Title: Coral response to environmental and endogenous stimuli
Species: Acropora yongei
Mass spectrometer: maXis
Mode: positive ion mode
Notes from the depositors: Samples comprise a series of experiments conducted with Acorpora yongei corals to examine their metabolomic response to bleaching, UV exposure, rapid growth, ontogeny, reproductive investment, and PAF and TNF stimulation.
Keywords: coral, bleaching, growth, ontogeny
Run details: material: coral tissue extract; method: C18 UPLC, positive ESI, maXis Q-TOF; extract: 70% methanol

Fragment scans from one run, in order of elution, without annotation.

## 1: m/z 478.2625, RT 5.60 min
# mass	rel_int %
91.053	22
92.058	15
107.048	27
117.077	19
136.061	100
147.078	27
194.934	16
205.188	16
230.136	16
317.024	16
331.193	15
343.219	23
408.192	19
419.209	16

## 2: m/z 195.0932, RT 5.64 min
# mass	rel_int %
65.056	9
93.036	15
95.050	53
96.054	12
121.029	100
121.885	11
122.034	10
126.039	9
135.045	9
135.946	12
145.033	10
149.062	16
161.043	11
162.139	9

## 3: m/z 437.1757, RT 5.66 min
# mass	rel_int %
112.080	73
117.080	68
157.035	65
181.077	64
216.120	69
216.141	61
237.128	79
241.043	90
261.053	60
303.123	100
304.094	67
346.880	65
355.158	64
363.244	59

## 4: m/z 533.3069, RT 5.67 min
# mass	rel_int %
118.090	93
127.035	97
171.124	77
201.129	75
223.107	66
223.246	100
233.958	69
257.103	75
297.117	89
399.249	75
423.801	64
434.943	79
437.195	99
453.978	63

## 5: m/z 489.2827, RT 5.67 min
# mass	rel_int %
136.931	74
145.050	72
149.131	100
175.104	73
299.203	84
303.164	74
305.122	84
311.266	73
360.670	84
367.242	89
413.191	89
438.174	82
487.242	76
487.353	88

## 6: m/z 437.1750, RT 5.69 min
# mass	rel_int %
119.089	50
173.082	47
197.035	56
199.032	100
207.131	46
224.098	48
235.156	50
272.882	49
303.121	84
322.869	46
337.036	47
348.316	53
389.181	50
435.310	53

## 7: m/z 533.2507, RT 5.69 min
# mass	rel_int %
110.975	52
118.086	48
221.034	56
224.104	59
259.078	73
262.929	63
277.172	52
378.037	50
382.850	50
410.317	54
411.325	100
473.249	77
491.160	54
497.336	50

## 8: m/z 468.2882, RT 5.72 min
# mass	rel_int %
104.107	63
105.100	16
131.091	14
157.045	15
173.134	15
184.073	100
258.109	16
296.301	16
306.890	14
385.179	17
404.027	16
423.665	15
442.161	16
450.303	16

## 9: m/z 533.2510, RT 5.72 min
# mass	rel_int %
118.085	52
123.039	41
151.072	48
181.155	46
215.077	45
333.133	41
346.858	48
371.215	47
422.147	42
445.282	45
450.288	45
471.318	42
473.249	100
499.215	43

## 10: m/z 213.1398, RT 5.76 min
# mass	rel_int %
97.062	17
105.071	20
107.052	20
107.087	35
111.043	54
115.056	13
119.086	18
121.067	12
125.058	100
132.052	12
135.078	30
135.115	17
137.059	22
195.142	13

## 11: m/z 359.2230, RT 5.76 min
# mass	rel_int %
110.972	30
115.019	29
131.001	100
147.031	32
156.036	69
157.032	29
169.952	40
201.017	34
203.024	35
263.076	29
293.057	52
294.051	36
316.956	29
317.175	38

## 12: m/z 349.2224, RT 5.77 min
# mass	rel_int %
105.070	54
117.069	41
119.084	28
121.103	28
131.087	24
133.099	36
145.102	100
159.115	32
161.132	27
175.149	27
187.148	26
213.164	34
215.177	67
229.194	31

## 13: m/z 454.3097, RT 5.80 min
# mass	rel_int %
55.904	7
98.984	7
104.107	100
105.108	8
124.997	22
138.049	7
166.063	18
173.087	7
184.073	58
185.079	10
282.280	8
307.166	7
319.125	9
445.225	7

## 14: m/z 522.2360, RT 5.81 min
# mass	rel_int %
97.023	10
145.999	9
164.010	10
180.042	10
195.001	20
242.088	10
310.253	9
365.881	9
374.836	8
461.202	14
462.205	14
479.217	100
480.213	28
501.191	10

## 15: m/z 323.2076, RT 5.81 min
# mass	rel_int %
95.088	12
117.071	13
121.102	11
125.059	11
137.059	100
137.096	11
138.063	31
151.077	20
173.081	12
174.123	12
175.020	11
175.107	17
218.923	12
297.134	12

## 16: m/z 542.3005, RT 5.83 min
# mass	rel_int %
124.997	10
183.878	12
184.073	100
186.084	12
256.124	11
274.136	11
294.082	10
302.704	11
304.025	10
405.140	10
433.471	11
445.025	12
451.484	11
481.230	21

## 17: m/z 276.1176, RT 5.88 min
# mass	rel_int %
105.069	28
119.086	31
131.002	100
133.101	35
147.117	28
149.012	25
152.984	23
156.035	54
161.134	23
173.134	23
212.946	27
217.038	24
229.155	23
265.107	24

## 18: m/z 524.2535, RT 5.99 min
# mass	rel_int %
95.081	13
120.966	92
145.996	16
147.117	14
164.008	100
195.002	22
199.168	21
203.180	22
361.272	74
362.276	22
383.253	66
401.263	13
481.232	84
482.234	30

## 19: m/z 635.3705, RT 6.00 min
# mass	rel_int %
171.114	47
262.999	47
298.116	45
337.113	47
361.277	47
375.118	53
444.248	47
507.256	66
508.257	55
540.403	58
566.312	100
567.316	72
570.670	51
616.378	56

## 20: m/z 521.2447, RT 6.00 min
# mass	rel_int %
120.971	15
164.008	51
184.071	11
201.157	11
309.168	11
361.278	22
362.278	11
383.252	11
401.259	11
412.706	12
460.186	13
463.239	11
481.236	100
482.233	26

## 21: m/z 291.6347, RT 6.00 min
# mass	rel_int %
104.106	41
125.002	41
130.998	48
135.118	48
136.927	52
180.957	75
181.026	47
184.073	57
185.014	35
210.964	52
228.974	52
230.054	38
240.096	100
263.134	36

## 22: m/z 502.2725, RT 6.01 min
# mass	rel_int %
95.087	18
119.085	38
121.101	25
129.055	26
131.083	29
133.101	28
147.113	17
157.100	28
175.144	17
177.124	17
330.275	21
331.279	20
361.274	100
362.277	45

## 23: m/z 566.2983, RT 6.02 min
# mass	rel_int %
146.001	5
146.982	30
173.995	6
184.073	100
185.073	7
203.179	7
204.040	16
361.269	7
362.287	8
383.258	13
481.233	5
492.268	5
507.250	13
508.247	6

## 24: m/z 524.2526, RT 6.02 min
# mass	rel_int %
104.106	9
120.966	11
149.090	8
164.006	11
195.004	19
361.273	23
362.274	9
383.252	11
384.258	11
402.270	9
463.220	26
481.233	100
481.304	8
482.234	33

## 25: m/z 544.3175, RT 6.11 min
# mass	rel_int %
103.088	12
104.106	58
106.113	8
160.955	7
163.121	7
183.051	28
184.073	100
185.069	9
185.085	8
199.039	7
201.126	7
361.274	7
526.315	8
527.315	8

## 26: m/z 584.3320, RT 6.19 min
# mass	rel_int %
126.057	10
196.075	11
290.153	15
310.124	10
318.238	32
320.260	21
321.202	15
377.155	10
425.261	12
459.241	11
481.250	21
525.279	100
525.357	13
526.282	32

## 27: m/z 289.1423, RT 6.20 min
# mass	rel_int %
104.107	37
112.992	76
118.919	43
124.997	31
136.931	37
139.033	28
154.940	39
162.945	33
177.029	38
180.954	50
184.073	100
198.966	50
210.966	34
241.001	31

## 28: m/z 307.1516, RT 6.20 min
# mass	rel_int %
104.106	31
112.991	39
125.002	30
136.932	44
139.030	18
143.945	16
154.943	27
168.882	22
180.958	20
184.071	100
192.953	25
210.964	18
236.990	18
260.041	17

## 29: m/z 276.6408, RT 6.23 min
# mass	rel_int %
104.108	100
105.109	32
112.991	69
115.056	32
123.114	32
125.003	33
131.003	45
180.957	80
184.073	81
185.074	60
210.965	73
228.983	41
238.110	34
259.146	33

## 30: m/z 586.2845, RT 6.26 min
# mass	rel_int %
104.107	29
146.981	12
194.085	12
225.102	12
277.119	13
289.163	14
318.234	27
320.243	21
459.250	100
460.249	24
496.345	13
497.945	13
518.318	59
519.328	23

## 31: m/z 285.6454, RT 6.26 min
# mass	rel_int %
103.042	12
104.000	12
104.103	12
112.990	31
125.001	12
136.930	22
167.041	27
172.949	12
184.072	100
192.955	14
195.112	16
242.054	13
259.133	14
263.015	15

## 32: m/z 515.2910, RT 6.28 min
# mass	rel_int %
104.108	50
178.119	11
185.095	10
216.062	24
231.175	10
283.205	9
367.185	11
406.872	10
421.297	10
459.246	100
460.254	9
478.324	13
482.313	13
495.341	9

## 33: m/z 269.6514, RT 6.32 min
# mass	rel_int %
98.984	25
104.108	28
112.991	47
119.084	18
121.023	19
136.924	21
158.039	19
184.073	100
205.197	18
210.964	31
237.116	19
240.039	21
242.147	22
261.162	18

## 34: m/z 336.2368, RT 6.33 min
# mass	rel_int %
104.106	100
112.990	17
124.999	82
136.929	28
150.042	17
158.034	22
166.058	24
167.053	20
180.957	32
184.074	76
192.956	22
210.974	28
247.162	18
258.029	18

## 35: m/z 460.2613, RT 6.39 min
# mass	rel_int %
120.966	19
145.997	9
150.975	8
176.993	71
178.000	8
195.001	15
231.142	8
239.066	9
265.208	8
273.086	9
337.268	8
399.224	8
417.239	100
418.242	45

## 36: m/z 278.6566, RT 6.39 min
# mass	rel_int %
95.085	28
104.107	54
112.991	55
118.921	26
136.930	76
154.941	28
162.946	42
172.953	26
184.071	66
192.955	100
210.969	54
228.982	28
240.028	28
261.153	36

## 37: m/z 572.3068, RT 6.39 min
# mass	rel_int %
104.108	52
153.112	9
157.100	8
184.072	71
185.072	12
193.085	9
202.005	9
389.302	37
445.268	100
446.275	23
464.796	9
486.676	9
504.341	45
570.321	11

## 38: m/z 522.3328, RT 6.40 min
# mass	rel_int %
66.092	8
104.109	35
125.001	8
131.080	8
161.960	9
184.073	100
233.094	7
253.991	9
258.106	11
339.295	10
424.756	8
445.283	8
469.217	7
477.241	13

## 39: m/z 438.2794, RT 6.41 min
# mass	rel_int %
98.983	8
137.027	5
149.134	5
155.012	12
183.112	6
242.150	5
247.150	5
266.284	100
267.289	21
284.292	27
304.251	6
317.188	7
331.230	5
364.262	6

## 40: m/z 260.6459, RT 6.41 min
# mass	rel_int %
104.107	38
112.990	71
124.998	22
136.930	21
139.031	24
173.048	21
175.086	24
180.953	22
184.072	100
192.956	39
216.077	28
216.978	23
228.982	25
236.985	64

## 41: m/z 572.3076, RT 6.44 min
# mass	rel_int %
98.984	24
104.111	53
107.083	24
144.095	23
175.157	23
184.072	32
184.102	23
190.121	22
195.001	22
345.115	23
389.304	69
390.301	23
445.268	100
540.338	23

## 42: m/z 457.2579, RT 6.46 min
# mass	rel_int %
105.072	53
107.966	60
121.082	51
133.107	57
135.114	56
137.132	56
143.087	58
185.092	58
213.042	100
227.152	51
233.043	53
309.140	51
331.212	53
417.249	79

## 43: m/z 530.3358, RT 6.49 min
# mass	rel_int %
104.107	47
131.082	13
150.066	13
225.964	13
265.194	15
337.112	13
358.304	16
376.359	22
394.199	13
396.232	14
471.283	100
472.290	17
473.263	41
474.268	15

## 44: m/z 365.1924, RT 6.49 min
# mass	rel_int %
93.069	18
95.083	18
107.083	13
118.000	23
137.050	13
145.105	14
154.941	13
171.038	100
172.046	41
173.056	13
187.155	15
255.201	14
347.260	13
363.197	40

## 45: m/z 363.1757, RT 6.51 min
# mass	rel_int %
106.072	20
107.050	23
107.084	21
119.086	24
124.996	22
131.085	34
149.129	22
171.037	100
172.046	85
207.069	22
251.062	24
252.077	28
263.196	25
347.256	71

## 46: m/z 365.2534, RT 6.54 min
# mass	rel_int %
107.085	24
117.074	14
133.100	25
137.059	22
141.030	15
145.099	28
151.073	17
156.096	15
171.042	41
172.050	29
228.990	16
347.261	100
348.250	28
363.188	17

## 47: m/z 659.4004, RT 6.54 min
# mass	rel_int %
104.107	10
145.094	11
184.074	9
227.982	8
315.301	9
341.208	100
342.216	11
371.220	10
385.250	11
398.896	9
464.654	10
564.814	10
601.305	10
603.340	8

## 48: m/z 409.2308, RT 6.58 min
# mass	rel_int %
110.069	59
181.154	68
182.085	62
184.072	87
211.068	67
221.158	61
227.202	100
229.082	66
229.200	63
251.776	66
262.130	57
266.015	63
283.175	59
407.239	96

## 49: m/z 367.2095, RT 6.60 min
# mass	rel_int %
91.053	22
117.070	48
121.102	31
131.083	22
132.082	21
147.114	50
149.130	27
157.102	21
175.109	22
186.106	23
208.146	33
347.256	91
348.261	43
365.268	100

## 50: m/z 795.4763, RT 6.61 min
# mass	rel_int %
184.074	100
299.186	50
303.272	47
325.205	47
365.207	47
368.349	52
384.156	54
389.203	56
405.224	65
427.259	73
435.109	46
454.262	53
531.125	58
663.439	75

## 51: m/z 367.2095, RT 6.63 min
# mass	rel_int %
107.085	22
119.086	18
131.084	27
132.084	16
135.116	15
143.086	15
145.099	20
166.094	15
171.115	20
175.148	21
179.142	16
347.257	100
348.260	23
365.268	62

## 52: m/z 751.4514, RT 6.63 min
# mass	rel_int %
149.093	59
234.165	96
245.104	57
277.123	57
320.258	100
333.149	57
344.231	80
359.205	63
388.257	87
433.197	73
542.278	65
573.892	62
619.410	97
663.432	71

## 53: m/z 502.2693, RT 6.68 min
# mass	rel_int %
173.128	22
192.008	18
195.002	27
199.138	20
236.984	20
324.703	19
339.291	64
365.206	23
367.177	21
445.270	44
446.267	21
459.247	100
460.251	29
473.286	21

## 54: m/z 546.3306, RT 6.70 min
# mass	rel_int %
146.981	100
147.990	8
164.991	5
176.990	5
339.283	6
341.304	83
342.306	17
343.311	4
363.277	7
371.154	4
485.265	8
487.278	54
488.284	24
489.281	5

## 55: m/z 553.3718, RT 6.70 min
# mass	rel_int %
116.074	7
118.088	9
168.965	8
227.159	8
227.198	100
228.203	14
235.065	8
235.107	7
437.300	10
473.282	8
495.261	7
505.175	10
505.398	7
551.366	10

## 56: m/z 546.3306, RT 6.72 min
# mass	rel_int %
106.065	8
107.089	7
146.982	100
164.992	7
287.681	7
315.203	7
321.121	10
341.302	51
342.310	16
363.306	10
409.229	8
487.279	59
488.280	10
489.274	9

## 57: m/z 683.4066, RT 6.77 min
# mass	rel_int %
104.109	100
105.113	25
184.070	35
226.950	24
365.209	25
381.222	25
407.227	31
420.780	26
487.278	36
488.278	45
510.782	38
524.366	32
546.356	88
547.356	34

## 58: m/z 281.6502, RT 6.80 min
# mass	rel_int %
104.106	26
112.990	38
149.025	16
162.950	18
163.017	14
180.954	14
184.073	100
192.959	13
198.969	17
210.965	15
222.017	19
224.104	12
236.979	11
240.030	15

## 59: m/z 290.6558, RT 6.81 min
# mass	rel_int %
112.991	43
149.027	29
163.013	29
163.146	24
177.027	29
184.074	100
186.005	24
192.954	30
210.092	24
210.966	45
228.203	32
240.098	25
280.082	25
288.120	29

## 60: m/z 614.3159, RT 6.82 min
# mass	rel_int %
104.106	57
105.109	18
146.980	17
156.137	26
203.178	10
217.198	11
441.250	10
465.232	16
487.276	100
488.283	31
546.349	56
547.352	12
573.267	10
612.361	11

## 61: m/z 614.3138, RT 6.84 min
# mass	rel_int %
104.106	40
115.075	19
133.097	21
155.069	24
156.139	19
171.103	18
181.123	18
465.229	24
475.294	26
487.280	100
488.282	44
498.202	21
546.353	66
547.358	22

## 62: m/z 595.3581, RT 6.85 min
# mass	rel_int %
165.166	25
184.075	100
191.143	27
213.155	30
236.028	40
276.186	31
283.259	25
302.129	28
313.995	27
339.287	80
453.319	64
454.320	43
469.186	25
519.857	30

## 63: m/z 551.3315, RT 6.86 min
# mass	rel_int %
104.108	46
116.069	23
181.023	38
184.071	39
194.995	24
240.100	34
244.045	27
258.107	100
324.046	25
450.304	26
481.350	26
520.368	54
521.200	25
521.378	24

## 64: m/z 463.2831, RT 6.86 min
# mass	rel_int %
121.095	35
137.089	37
150.066	38
156.019	38
184.066	37
186.075	38
224.944	39
280.925	41
282.143	100
283.144	69
296.158	52
324.068	40
368.207	37
461.287	41

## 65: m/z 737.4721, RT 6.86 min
# mass	rel_int %
121.101	86
133.065	81
184.076	91
212.139	77
276.930	87
341.302	93
345.077	96
362.273	78
481.246	100
487.291	83
617.265	81
627.114	83
677.327	86
735.520	94

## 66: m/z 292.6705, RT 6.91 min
# mass	rel_int %
104.108	100
112.991	53
131.003	21
136.930	26
162.945	44
180.960	34
184.069	93
192.958	22
210.967	32
226.018	18
228.976	32
236.983	21
240.030	19
254.990	36

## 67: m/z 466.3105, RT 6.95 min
# mass	rel_int %
155.010	9
294.316	100
295.318	25
296.321	2
312.326	25
313.330	8
392.292	7
448.319	3

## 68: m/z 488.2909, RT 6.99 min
# mass	rel_int %
120.965	8
145.998	5
176.992	43
177.994	2
195.003	9
365.301	8
366.311	2
417.245	2
427.257	5
428.262	2
445.269	100
446.274	18
447.277	7
448.275	4

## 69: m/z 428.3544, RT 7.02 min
# mass	rel_int %
121.066	39
121.101	41
137.059	41
137.094	37
144.099	65
149.134	41
152.143	39
173.134	47
209.054	44
213.091	49
227.186	37
274.076	41
363.189	100
386.237	38

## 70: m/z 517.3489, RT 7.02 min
# mass	rel_int %
106.951	100
123.045	73
163.067	71
205.122	73
216.975	71
221.140	88
263.111	69
349.196	77
363.183	68
367.188	90
382.130	75
456.334	82
463.097	77
475.392	71

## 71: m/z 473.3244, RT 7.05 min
# mass	rel_int %
131.082	78
133.976	76
143.084	72
144.060	74
145.103	74
167.095	78
198.154	100
214.161	81
236.146	88
240.104	82
323.166	82
363.203	73
433.761	81
443.242	73

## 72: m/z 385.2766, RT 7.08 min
# mass	rel_int %
90.983	23
133.101	22
157.013	22
172.110	25
187.148	22
197.044	23
211.060	22
257.100	27
295.224	23
345.182	24
350.262	27
369.214	100
383.015	23
383.229	22

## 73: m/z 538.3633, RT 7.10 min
# mass	rel_int %
104.107	36
105.113	7
124.998	9
184.073	100
185.075	7
258.111	10
285.156	8
325.173	9
437.265	56
438.267	15
461.293	8
469.332	7
520.374	21
521.386	7

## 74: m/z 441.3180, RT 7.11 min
# mass	rel_int %
107.084	49
133.100	71
141.073	50
157.101	96
159.116	58
173.136	55
183.116	81
185.130	81
197.132	71
209.132	50
211.147	100
225.166	59
269.188	56
363.264	53

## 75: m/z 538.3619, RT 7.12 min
# mass	rel_int %
104.106	16
105.110	9
135.040	5
184.072	40
185.077	6
203.106	5
257.148	6
285.144	6
325.179	4
355.322	7
437.267	100
438.268	37
439.275	11
497.329	5

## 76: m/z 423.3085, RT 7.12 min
# mass	rel_int %
128.067	11
131.085	25
157.100	71
157.121	11
158.104	17
159.077	11
201.171	12
209.131	18
211.146	12
223.144	13
251.182	17
363.268	100
364.270	35
385.176	13

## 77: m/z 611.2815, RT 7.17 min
# mass	rel_int %
185.078	57
196.145	56
204.186	54
205.108	42
216.158	100
235.137	41
251.116	43
315.157	57
337.269	47
343.220	46
361.269	52
442.270	48
483.270	60
609.392	46

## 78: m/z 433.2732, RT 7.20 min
# mass	rel_int %
97.065	13
119.082	13
136.064	13
184.070	23
215.176	13
250.178	14
253.193	14
254.055	13
325.216	13
333.200	18
375.920	13
415.277	100
416.283	16
417.247	13

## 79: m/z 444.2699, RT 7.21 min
# mass	rel_int %
123.114	37
186.131	32
189.048	32
198.144	33
199.102	35
215.110	33
252.134	66
253.141	100
254.153	54
269.194	37
285.102	33
333.159	38
375.146	37
388.272	34

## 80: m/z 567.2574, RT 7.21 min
# mass	rel_int %
145.103	72
155.114	69
215.110	70
226.950	81
228.037	84
231.091	78
239.126	75
249.135	73
275.166	87
305.144	78
363.181	75
443.265	78
470.797	100
528.214	72

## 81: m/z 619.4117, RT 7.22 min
# mass	rel_int %
154.084	36
184.075	72
275.209	33
276.071	40
322.277	46
384.868	31
407.340	37
413.844	29
463.219	32
478.263	35
533.102	31
604.285	34
617.382	100
617.443	29

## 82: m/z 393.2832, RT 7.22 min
# mass	rel_int %
109.103	46
158.117	35
159.116	49
171.120	41
195.052	37
211.154	35
213.162	35
235.150	58
239.994	37
267.215	42
293.231	39
302.089	41
375.293	100
376.297	38

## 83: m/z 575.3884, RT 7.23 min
# mass	rel_int %
133.107	49
152.075	35
217.936	42
224.146	38
281.888	38
343.221	48
365.133	39
386.208	41
401.863	40
435.223	45
437.160	38
438.284	39
446.261	41
573.355	100

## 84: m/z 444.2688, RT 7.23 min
# mass	rel_int %
145.065	59
146.071	45
157.103	41
184.072	51
199.096	43
199.119	42
210.970	41
231.176	45
247.172	42
252.133	100
253.142	78
284.175	43
333.172	50
442.395	50

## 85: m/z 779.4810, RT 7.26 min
# mass	rel_int %
135.042	62
184.075	53
191.113	62
262.044	93
302.239	67
303.246	100
313.058	69
504.307	58
510.817	59
597.397	64
640.252	57
721.396	63
739.457	60
776.493	59

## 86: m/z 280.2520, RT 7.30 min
# mass	rel_int %
91.055	56
95.087	76
100.074	46
107.084	61
109.101	100
111.080	34
119.087	76
120.092	32
123.081	34
123.116	37
125.094	39
133.101	65
137.094	32
147.114	30

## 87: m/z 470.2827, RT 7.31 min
# mass	rel_int %
129.067	50
174.131	56
189.091	52
209.133	52
215.156	64
238.116	56
250.165	52
251.177	52
281.169	100
298.158	69
347.233	63
393.247	56
452.267	58
468.313	74

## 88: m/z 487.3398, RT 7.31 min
# mass	rel_int %
105.066	17
135.116	19
177.066	19
221.078	18
247.081	19
302.244	22
367.192	100
368.192	21
384.156	17
389.315	19
415.215	22
445.262	26
457.224	17
467.270	25

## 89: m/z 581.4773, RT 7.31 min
# mass	rel_int %
136.060	19
187.145	22
222.091	23
263.121	16
280.116	16
301.149	18
302.245	100
411.195	16
413.228	16
469.333	19
484.295	16
514.259	18
531.171	18
579.344	16

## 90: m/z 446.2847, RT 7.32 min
# mass	rel_int %
97.102	18
146.066	17
158.969	20
254.150	28
311.260	19
323.162	17
333.185	19
401.156	17
411.078	21
428.305	17
428.340	21
443.335	72
444.277	19
444.339	100

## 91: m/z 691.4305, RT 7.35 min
# mass	rel_int %
163.067	36
184.073	100
207.992	32
220.930	32
258.858	35
277.176	35
339.199	36
349.186	35
349.238	40
421.277	49
425.274	39
443.163	42
450.867	35
472.369	34
